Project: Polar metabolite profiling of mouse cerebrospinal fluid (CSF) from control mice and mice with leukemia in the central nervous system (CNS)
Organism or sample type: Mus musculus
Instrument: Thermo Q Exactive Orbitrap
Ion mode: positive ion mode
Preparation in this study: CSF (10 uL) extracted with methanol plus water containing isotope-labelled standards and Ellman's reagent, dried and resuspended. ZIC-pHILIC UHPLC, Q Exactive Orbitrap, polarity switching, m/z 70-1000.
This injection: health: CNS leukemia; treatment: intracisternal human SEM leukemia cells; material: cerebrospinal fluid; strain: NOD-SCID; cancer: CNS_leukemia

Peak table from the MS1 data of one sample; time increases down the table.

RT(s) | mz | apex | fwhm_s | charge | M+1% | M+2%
395 | 177.123 | 3.0e5 | 25 | - | - | -
395 | 197.109 | 2.0e5 | 8 | - | - | -
397 | 190.107 | 1.5e6 | 86 | - | - | -
397 | 292.119 | 1.1e6 | 19 | - | - | -
397 | 113.023 | 7.0e5 | 32 | - | - | -
397 | 173.064 | 6.1e5 | 62 | - | - | -
397 | 172.097 | 5.5e5 | 22 | - | - | -
397 | 275.183 | 4.9e5 | 22 | - | - | -
397 | 331.197 | 4.8e5 | 19 | - | - | -
397 | 176.099 | 4.3e5 | 10 | - | - | -
397 | 194.031 | 4.3e5 | 16 | - | - | -
397 | 382.133 | 4.1e5 | 38 | - | - | -
397 | 173.044 | 3.1e5 | 27 | - | - | -
397 | 246.079 | 3.0e5 | 22 | - | - | -
397 | 177.089 | 2.5e5 | 10 | - | - | -
397 | 102.028 | 2.2e5 | 13 | - | - | -
397 | 96.044 | 2.1e5 | 14 | - | - | -
399 | 367.142 | 1.8e6 | 21 | 1 | 24 | -
399 | 247.128 | 1.7e6 | 27 | - | - | -
399 | 156.085 | 9.8e5 | 46 | - | - | -
399 | 95.060 | 8.1e5 | 67 | - | - | -
399 | 204.134 | 7.1e5 | 21 | - | - | -
399 | 120.102 | 6.7e5 | 21 | - | - | -
399 | 172.133 | 5.6e5 | 79 | - | - | -
399 | 116.107 | 4.7e5 | 11 | - | - | -
399 | 333.128 | 4.5e5 | 71 | - | - | -
399 | 320.181 | 4.1e5 | 29 | - | - | -
399 | 125.107 | 3.8e5 | 84 | - | - | -
399 | 194.174 | 3.8e5 | 22 | - | - | -
399 | 322.175 | 3.1e5 | 16 | - | - | -
399 | 267.154 | 2.8e5 | 16 | - | - | -
399 | 336.128 | 2.3e5 | 10 | - | - | -
399 | 240.050 | 2.3e5 | 13 | - | - | -
400 | 160.060 | 1.0e6 | 32 | - | - | -
400 | 160.108 | 5.0e5 | 16 | - | - | -
400 | 366.156 | 4.8e5 | 13 | - | - | -
400 | 188.128 | 4.4e5 | 24 | - | - | -
400 | 351.139 | 3.4e5 | 33 | - | - | -
402 | 277.139 | 9.8e5 | 30 | - | - | -
402 | 272.160 | 9.2e5 | 30 | - | - | -
402 | 210.097 | 6.5e5 | 49 | - | - | -
402 | 157.069 | 2.7e5 | 43 | - | - | -
403 | 137.071 | 2.4e6 | 65 | - | - | -
403 | 134.081 | 2.0e6 | 25 | - | - | -
403 | 260.123 | 4.4e5 | 56 | - | - | -
403 | 208.108 | 4.2e5 | 35 | - | - | -
403 | 364.123 | 3.5e5 | 49 | - | - | -
403 | 276.195 | 3.4e5 | 32 | - | - | -
403 | 236.149 | 3.1e5 | 21 | - | - | -
403 | 292.165 | 2.9e5 | 16 | - | - | -
403 | 381.093 | 2.8e5 | 38 | - | - | -
403 | 321.128 | 2.6e5 | 16 | - | - | -
403 | 194.028 | 2.5e5 | 19 | - | - | -
403 | 233.065 | 2.4e5 | 19 | - | - | -
403 | 80.049 | 2.0e5 | 32 | - | - | -
405 | 414.005 | 2.8e6 | 6 | - | - | -
405 | 113.071 | 2.5e6 | 38 | - | - | -
405 | 226.080 | 1.8e6 | 6 | - | - | -
405 | 207.057 | 1.5e6 | 11 | - | - | -
405 | 268.129 | 1.2e6 | 6 | - | - | -
405 | 286.139 | 1.0e6 | 13 | - | - | -
405 | 257.113 | 7.8e5 | 59 | - | - | -
405 | 287.123 | 7.7e5 | 62 | - | - | -
405 | 213.123 | 7.5e5 | 6 | - | - | -
405 | 256.091 | 7.1e5 | 10 | - | - | -
405 | 121.076 | 7.0e5 | 33 | - | - | -
405 | 139.086 | 6.8e5 | 71 | - | - | -
405 | 167.154 | 6.0e5 | 92 | - | - | -
405 | 223.107 | 5.2e5 | 6 | - | - | -
405 | 304.149 | 4.5e5 | 22 | - | - | -
405 | 128.034 | 4.4e5 | 37 | - | - | -
405 | 256.129 | 4.3e5 | 41 | - | - | -
405 | 186.089 | 4.1e5 | 65 | - | - | -
405 | 209.055 | 3.4e5 | 41 | - | - | -
405 | 259.128 | 2.8e5 | 8 | - | - | -
405 | 157.097 | 2.7e5 | 30 | - | - | -
406 | 197.055 | 1.3e6 | 48 | - | - | -
406 | 263.123 | 9.0e5 | 70 | - | - | -
406 | 127.039 | 8.2e5 | 24 | - | - | -
406 | 142.134 | 2.9e5 | 41 | - | - | -
406 | 152.107 | 2.5e5 | 6 | - | - | -
406 | 136.087 | 2.1e5 | 24 | - | - | -
406 | 118.123 | 2.0e5 | 11 | - | - | -
408 | 380.090 | 1.2e6 | 37 | - | - | -
408 | 172.080 | 1.1e6 | 30 | - | - | -
408 | 307.121 | 7.6e5 | 19 | - | - | -
408 | 230.186 | 6.6e5 | 11 | - | - | -
408 | 294.117 | 5.4e5 | 30 | - | - | -
408 | 267.097 | 5.2e5 | 71 | - | - | -
408 | 145.049 | 4.8e5 | 19 | - | - | -
408 | 256.081 | 3.6e5 | 38 | - | - | -
408 | 156.029 | 2.9e5 | 25 | - | - | -
408 | 135.091 | 2.7e5 | 11 | - | - | -
410 | 146.045 | 2.5e6 | 17 | - | - | -
410 | 269.124 | 8.1e5 | 27 | - | - | -
410 | 235.128 | 5.2e5 | 49 | - | - | -
410 | 188.103 | 4.5e5 | 22 | - | - | -
410 | 188.055 | 2.7e5 | 24 | - | - | -
410 | 345.128 | 2.5e5 | 19 | - | - | -
411 | 178.199 | 1.2e6 | 8 | - | - | -
411 | 269.113 | 1.1e6 | 19 | - | - | -
411 | 276.107 | 7.5e5 | 57 | - | - | -
411 | 201.050 | 5.5e5 | 25 | - | - | -
411 | 178.117 | 4.8e5 | 21 | - | - | -
411 | 440.942 | 3.4e5 | 49 | - | - | -
411 | 109.076 | 3.4e5 | 60 | - | - | -
411 | 267.154 | 2.3e5 | 19 | - | - | -
413 | 75.100 | 1.7e6 | 62 | - | - | -
413 | 178.122 | 1.7e6 | 16 | - | - | -
413 | 160.097 | 1.7e6 | 22 | - | - | -
413 | 178.196 | 1.6e6 | 14 | - | - | -
413 | 153.066 | 1.5e6 | 46 | - | - | -
413 | 305.133 | 1.0e6 | 48 | - | - | -
413 | 218.066 | 8.6e5 | 24 | - | - | -
413 | 178.068 | 7.7e5 | 11 | - | - | -
413 | 293.133 | 5.4e5 | 73 | - | - | -
413 | 141.138 | 4.8e5 | 52 | - | - | -
413 | 308.133 | 4.6e5 | 46 | - | - | -
413 | 178.156 | 4.5e5 | 11 | - | - | -
413 | 189.123 | 3.3e5 | 32 | - | - | -
413 | 198.124 | 3.3e5 | 25 | - | - | -
413 | 279.058 | 3.0e5 | 24 | - | - | -
413 | 98.060 | 2.6e5 | 30 | - | - | -
413 | 346.113 | 2.5e5 | 13 | - | - | -
414 | 407.184 | 8.5e5 | 17 | - | - | -
414 | 114.091 | 4.7e5 | 84 | - | - | -
414 | 173.055 | 3.9e5 | 21 | - | - | -
414 | 350.107 | 2.6e5 | 29 | - | - | -
414 | 240.050 | 2.3e5 | 17 | - | - | -
414 | 315.069 | 2.2e5 | 8 | - | - | -
414 | 191.164 | 2.1e5 | 19 | - | - | -
416 | 177.102 | 2.1e6 | 13 | - | - | -
416 | 178.070 | 1.4e6 | 19 | - | - | -
416 | 428.274 | 4.7e5 | 30 | - | - | -
416 | 302.134 | 4.2e5 | 56 | - | - | -
416 | 100.112 | 4.1e5 | 60 | - | - | -
416 | 327.118 | 2.6e5 | 22 | - | - | -
416 | 204.081 | 2.1e5 | 13 | - | - | -
418 | 271.139 | 1.2e6 | 17 | - | - | -
418 | 284.196 | 8.1e5 | 30 | - | - | -
418 | 209.654 | 3.0e5 | 16 | - | - | -
418 | 325.711 | 2.9e5 | 10 | - | - | -
418 | 182.165 | 2.8e5 | 22 | - | - | -
418 | 436.341 | 2.5e5 | 17 | - | - | -
419 | 430.265 | 4.8e5 | 21 | - | - | -
419 | 280.149 | 4.5e5 | 17 | - | - | -
419 | 312.870 | 4.0e5 | 14 | - | - | -
419 | 290.207 | 4.0e5 | 21 | - | - | -
419 | 157.133 | 3.0e5 | 48 | - | - | -
419 | 131.090 | 2.3e5 | 11 | - | - | -
421 | 240.108 | 8.5e5 | 24 | - | - | -
421 | 143.154 | 8.3e5 | 52 | - | - | -
421 | 312.128 | 4.6e5 | 25 | - | - | -
421 | 207.134 | 3.1e5 | 35 | - | - | -
421 | 222.054 | 2.7e5 | 21 | - | - | -
421 | 118.050 | 2.5e5 | 30 | - | - | -
421 | 354.150 | 2.4e5 | 13 | - | - | -
421 | 262.111 | 2.0e5 | 19 | - | - | -
421 | 90.091 | 2.0e5 | 13 | - | - | -
422 | 165.051 | 2.4e6 | 32 | - | - | -
422 | 115.123 | 1.9e6 | 49 | - | - | -
422 | 183.076 | 1.3e6 | 38 | - | - | -
422 | 310.112 | 9.8e5 | 17 | - | - | -
422 | 114.055 | 9.7e5 | 97 | - | - | -
422 | 253.118 | 9.0e5 | 22 | - | - | -
422 | 362.144 | 7.5e5 | 30 | - | - | -
422 | 176.128 | 6.7e5 | 22 | - | - | -
422 | 129.102 | 6.5e5 | 19 | - | - | -
422 | 307.198 | 5.2e5 | 16 | - | - | -
422 | 228.086 | 4.6e5 | 41 | - | - | -
422 | 235.092 | 4.5e5 | 19 | - | - | -
422 | 168.069 | 4.1e5 | 27 | - | - | -
422 | 307.149 | 3.8e5 | 22 | - | - | -
422 | 190.097 | 2.9e5 | 14 | - | - | -
422 | 333.080 | 2.9e5 | 32 | - | - | -
422 | 418.301 | 2.9e5 | 22 | - | - | -
422 | 475.275 | 2.7e5 | 19 | - | - | -
422 | 254.113 | 2.6e5 | 19 | - | - | -
422 | 431.383 | 2.5e5 | 37 | - | - | -
422 | 310.175 | 2.0e5 | 16 | - | - | -
424 | 259.176 | 2.1e6 | 19 | 1 | 18 | -
424 | 244.078 | 1.9e6 | 19 | - | - | -
424 | 252.107 | 1.7e6 | 21 | - | - | -
424 | 176.118 | 1.7e6 | 14 | - | - | -
424 | 232.129 | 8.7e5 | 13 | - | - | -
424 | 184.181 | 8.3e5 | 57 | - | - | -
424 | 363.231 | 6.4e5 | 10 | - | - | -
424 | 288.191 | 5.5e5 | 43 | - | - | -
424 | 403.254 | 5.2e5 | 17 | - | - | -
424 | 203.066 | 4.5e5 | 16 | - | - | -
424 | 186.123 | 4.3e5 | 56 | - | - | -
424 | 429.280 | 3.8e5 | 24 | - | - | -
424 | 200.103 | 3.1e5 | 46 | - | - | -
424 | 238.092 | 3.0e5 | 51 | - | - | -
424 | 228.097 | 2.9e5 | 41 | - | - | -
424 | 157.069 | 2.6e5 | 11 | - | - | -
424 | 298.091 | 2.3e5 | 8 | - | - | -
424 | 323.144 | 2.2e5 | 29 | - | - | -
426 | 407.249 | 1.7e6 | 16 | 1 | 20 | -
426 | 261.107 | 1.6e6 | 37 | - | - | -
426 | 181.028 | 1.4e6 | 27 | - | - | -
426 | 485.307 | 1.3e6 | 11 | 1 | 20 | -
426 | 239.665 | 5.4e5 | 10 | - | - | -
426 | 389.239 | 5.3e5 | 13 | - | - | -
426 | 305.170 | 5.3e5 | 21 | - | - | -
426 | 87.092 | 4.2e5 | 38 | - | - | -
426 | 165.102 | 3.9e5 | 13 | - | - | -
426 | 208.092 | 3.8e5 | 11 | - | - | -
426 | 326.070 | 3.6e5 | 22 | - | - | -
426 | 145.170 | 3.2e5 | 51 | - | - | -
427 | 139.123 | 2.8e6 | 81 | - | - | -
427 | 219.097 | 2.8e6 | 16 | - | - | -
427 | 198.087 | 2.6e6 | 13 | - | - | -
427 | 154.134 | 1.3e6 | 11 | - | - | -
427 | 245.149 | 1.2e6 | 11 | - | - | -
427 | 230.105 | 9.9e5 | 10 | - | - | -
427 | 288.107 | 7.8e5 | 22 | - | - | -
427 | 416.249 | 7.4e5 | 11 | - | - | -
427 | 251.102 | 6.8e5 | 22 | - | - | -
427 | 413.140 | 6.5e5 | 11 | - | - | -
427 | 89.071 | 6.4e5 | 52 | - | - | -
427 | 203.122 | 5.7e5 | 25 | - | - | -
427 | 382.254 | 5.4e5 | 14 | - | - | -
427 | 159.149 | 5.1e5 | 51 | - | - | -
427 | 238.165 | 5.0e5 | 13 | - | - | -
427 | 206.077 | 4.4e5 | 29 | - | - | -
427 | 252.134 | 4.2e5 | 25 | - | - | -
427 | 302.170 | 3.8e5 | 16 | - | - | -
427 | 120.061 | 3.3e5 | 10 | - | - | -
427 | 202.155 | 2.8e5 | 11 | - | - | -
429 | 77.091 | 1.7e6 | 17 | - | - | -
429 | 166.072 | 7.2e5 | 17 | - | - | -
429 | 143.118 | 4.9e5 | 11 | - | - | -
429 | 112.095 | 2.8e5 | 27 | - | - | -
429 | 260.160 | 2.8e5 | 8 | - | - | -
429 | 248.160 | 2.6e5 | 6 | - | - | -
429 | 281.112 | 2.4e5 | 8 | - | - | -
429 | 119.060 | 2.3e5 | 13 | - | - | -
430 | 213.087 | 2.6e6 | 29 | - | - | -
430 | 72.081 | 1.5e6 | 19 | - | - | -
430 | 325.209 | 1.4e6 | 22 | 2 | 37 | -
430 | 351.156 | 1.3e6 | 10 | - | - | -
430 | 224.102 | 1.0e6 | 17 | - | - | -
430 | 146.165 | 9.1e5 | 11 | - | - | -
430 | 232.165 | 7.9e5 | 11 | - | - | -
430 | 169.097 | 7.8e5 | 46 | - | - | -
430 | 249.124 | 6.1e5 | 8 | - | - | -
430 | 158.165 | 5.9e5 | 51 | - | - | -
430 | 192.113 | 5.8e5 | 11 | - | - | -
430 | 111.044 | 5.3e5 | 11 | - | - | -
430 | 212.139 | 4.6e5 | 13 | - | - | -
430 | 238.108 | 4.6e5 | 8 | - | - | -
430 | 286.691 | 4.5e5 | 6 | - | - | -
430 | 194.085 | 4.4e5 | 32 | - | - | -
430 | 167.048 | 4.2e5 | 37 | - | - | -
430 | 112.087 | 3.9e5 | 46 | - | - | -
430 | 191.139 | 3.8e5 | 11 | - | - | -
430 | 340.171 | 3.7e5 | 6 | - | - | -
430 | 166.051 | 2.6e5 | 21 | - | - | -
430 | 322.196 | 2.4e5 | 8 | - | - | -
432 | 288.155 | 2.5e6 | 8 | - | - | -
432 | 227.102 | 2.4e6 | 14 | - | - | -
432 | 412.228 | 2.1e6 | 8 | - | - | -
432 | 368.126 | 1.4e6 | 10 | - | - | -
432 | 294.098 | 1.2e6 | 8 | - | - | -
432 | 393.168 | 9.1e5 | 8 | - | - | -
432 | 304.186 | 8.7e5 | 24 | - | - | -
432 | 348.175 | 7.8e5 | 13 | - | - | -
432 | 226.054 | 7.4e5 | 13 | - | - | -
432 | 332.217 | 6.9e5 | 8 | - | - | -
432 | 70.065 | 4.7e5 | 11 | - | - | -
432 | 332.181 | 4.5e5 | 25 | - | - | -
432 | 242.113 | 4.5e5 | 19 | - | - | -
432 | 267.058 | 3.5e5 | 8 | - | - | -
432 | 140.002 | 3.4e5 | 24 | - | - | -
432 | 241.118 | 3.0e5 | 37 | - | - | -
432 | 210.123 | 3.0e5 | 19 | - | - | -
432 | 289.091 | 3.0e5 | 13 | - | - | -
432 | 100.076 | 2.7e5 | 10 | - | - | -
433 | 317.086 | 2.6e6 | 6 | - | - | -
433 | 137.071 | 2.6e6 | 38 | - | - | -
433 | 227.066 | 2.4e6 | 10 | - | - | -
433 | 310.160 | 2.2e6 | 6 | - | - | -
433 | 273.071 | 2.0e6 | 8 | - | - | -
433 | 198.076 | 1.5e6 | 13 | - | - | -
433 | 195.076 | 1.0e6 | 8 | - | - | -
433 | 559.997 | 9.3e5 | 5 | - | - | -
433 | 289.102 | 7.0e5 | 10 | - | - | -
433 | 220.118 | 5.4e5 | 6 | - | - | -
435 | 276.071 | 2.6e6 | 8 | - | - | -
435 | 127.050 | 2.4e6 | 10 | - | - | -
435 | 358.123 | 2.2e6 | 10 | - | - | -
435 | 218.113 | 2.1e6 | 6 | - | - | -
435 | 260.076 | 2.0e6 | 8 | - | - | -
435 | 294.081 | 1.9e6 | 8 | - | - | -
435 | 315.070 | 1.5e6 | 8 | - | - | -
435 | 194.048 | 1.5e6 | 8 | - | - | -
435 | 278.086 | 1.3e6 | 10 | - | - | -
435 | 272.076 | 1.3e6 | 10 | - | - | -
435 | 180.065 | 1.3e6 | 8 | - | - | -
435 | 266.086 | 1.3e6 | 11 | - | - | -
435 | 438.159 | 1.3e6 | 8 | - | - | -
435 | 192.050 | 1.1e6 | 10 | - | - | -
435 | 347.107 | 1.1e6 | 8 | - | - | -
435 | 290.086 | 9.9e5 | 10 | - | - | -
435 | 230.065 | 9.7e5 | 8 | - | - | -
435 | 261.144 | 9.1e5 | 11 | - | - | -
435 | 590.051 | 8.5e5 | 6 | - | - | -
435 | 303.070 | 8.5e5 | 5 | - | - | -
435 | 103.039 | 8.4e5 | 19 | - | - | -
435 | 317.097 | 8.0e5 | 10 | - | - | -
435 | 361.123 | 7.5e5 | 6 | - | - | -
435 | 229.118 | 7.4e5 | 33 | - | - | -
435 | 226.071 | 7.0e5 | 6 | - | - | -
435 | 302.086 | 7.0e5 | 11 | - | - | -
435 | 250.109 | 6.8e5 | 6 | - | - | -
435 | 241.081 | 6.4e5 | 6 | - | - | -
435 | 306.165 | 6.2e5 | 6 | - | - | -
435 | 271.092 | 6.2e5 | 33 | - | - | -
435 | 305.097 | 6.1e5 | 10 | - | - | -
435 | 350.107 | 6.0e5 | 6 | - | - | -
435 | 333.080 | 6.0e5 | 6 | - | - | -
435 | 299.086 | 5.5e5 | 6 | - | - | -
435 | 242.124 | 3.9e5 | 8 | - | - | -
435 | 209.092 | 3.8e5 | 13 | - | - | -
435 | 320.181 | 3.4e5 | 6 | - | - | -
437 | 387.102 | 1.4e6 | 11 | - | - | -
437 | 178.107 | 1.2e6 | 14 | - | - | -
437 | 75.075 | 1.2e6 | 24 | - | - | -
437 | 85.028 | 5.1e5 | 16 | - | - | -
437 | 332.097 | 4.9e5 | 10 | - | - | -
437 | 345.080 | 3.3e5 | 8 | - | - | -
438 | 217.081 | 2.9e6 | 9 | - | - | -
438 | 454.154 | 1.0e6 | 6 | - | - | -
438 | 359.107 | 9.0e5 | 11 | - | - | -
438 | 155.045 | 8.9e5 | 6 | - | - | -
438 | 199.071 | 8.7e5 | 10 | - | - | -
438 | 168.085 | 6.3e5 | 10 | - | - | -
440 | 151.086 | 2.9e6 | 32 | - | - | -
440 | 306.081 | 9.6e5 | 8 | - | - | -
441 | 255.097 | 7.4e5 | 8 | - | - | -
443 | 160.097 | 2.0e6 | 21 | - | - | -
443 | 73.052 | 1.7e6 | 19 | - | - | -
443 | 104.074 | 1.7e6 | 14 | - | - | -
443 | 104.099 | 7.3e5 | 19 | - | - | -
443 | 80.049 | 6.7e5 | 17 | - | - | -
445 | 87.044 | 2.5e6 | 21 | - | - | -
445 | 74.060 | 2.3e6 | 17 | - | - | -
445 | 128.070 | 1.7e6 | 33 | - | - | -
445 | 322.093 | 1.7e6 | 6 | - | - | -
445 | 334.172 | 1.3e6 | 24 | - | - | -
445 | 265.124 | 1.0e6 | 16 | - | - | -
446 | 86.060 | 2.7e6 | 19 | - | - | -
446 | 110.060 | 1.3e6 | 17 | - | - | -
446 | 91.697 | 4.7e5 | 35 | - | - | -
448 | 148.077 | 2.7e6 | 49 | - | - | -
448 | 104.042 | 9.8e5 | 21 | - | - | -
449 | 189.123 | 2.4e6 | 17 | - | - | -
449 | 105.068 | 1.4e6 | 17 | - | - | -
451 | 391.138 | 2.5e6 | 13 | - | - | -
451 | 224.132 | 2.3e6 | 17 | - | - | -
451 | 122.102 | 1.4e6 | 22 | - | - | -
451 | 122.229 | 1.4e6 | 16 | - | - | -
452 | 134.081 | 2.9e6 | 40 | - | - | -
454 | 200.058 | 1.9e6 | 21 | - | - | -
456 | 146.165 | 2.5e6 | 17 | - | - | -
456 | 384.149 | 2.3e6 | 19 | - | - | -
456 | 104.067 | 1.2e6 | 10 | - | - | -
456 | 195.132 | 1.2e6 | 35 | - | - | -
456 | 231.170 | 8.6e5 | 10 | - | - | -
456 | 166.050 | 8.3e5 | 25 | - | - | -
457 | 233.113 | 2.7e6 | 40 | - | - | -
457 | 174.085 | 2.1e6 | 11 | - | - | -
457 | 145.099 | 2.0e6 | 11 | - | - | -
457 | 136.075 | 9.3e5 | 10 | - | - | -
457 | 165.054 | 7.6e5 | 11 | - | - | -
457 | 300.070 | 6.8e5 | 11 | - | - | -
457 | 282.144 | 5.5e5 | 13 | - | - | -
457 | 122.054 | 4.6e5 | 13 | - | - | -
459 | 169.060 | 1.4e6 | 30 | - | - | -
459 | 179.081 | 1.3e6 | 17 | - | - | -
459 | 219.133 | 6.3e5 | 11 | - | - | -
459 | 305.134 | 4.6e5 | 22 | - | - | -
460 | 153.066 | 2.0e6 | 16 | - | - | -
460 | 102.128 | 1.8e6 | 73 | - | - | -
460 | 235.097 | 1.5e6 | 14 | - | - | -
460 | 204.134 | 1.4e6 | 24 | - | - | -
460 | 192.113 | 1.2e6 | 19 | - | - | -
460 | 115.039 | 1.1e6 | 17 | - | - | -
460 | 124.100 | 7.3e5 | 17 | - | - | -
460 | 106.085 | 6.3e5 | 13 | - | - | -
460 | 117.138 | 5.0e5 | 11 | - | - | -
460 | 281.170 | 3.2e5 | 11 | - | - | -
462 | 180.113 | 2.8e6 | 65 | - | - | -
462 | 247.165 | 1.7e6 | 16 | - | - | -
462 | 454.275 | 9.4e5 | 16 | - | - | -
462 | 227.054 | 6.5e5 | 21 | - | - | -
464 | 333.212 | 7.4e5 | 32 | - | - | -
464 | 377.088 | 4.9e5 | 14 | - | - | -
464 | 257.160 | 3.1e5 | 8 | - | - | -
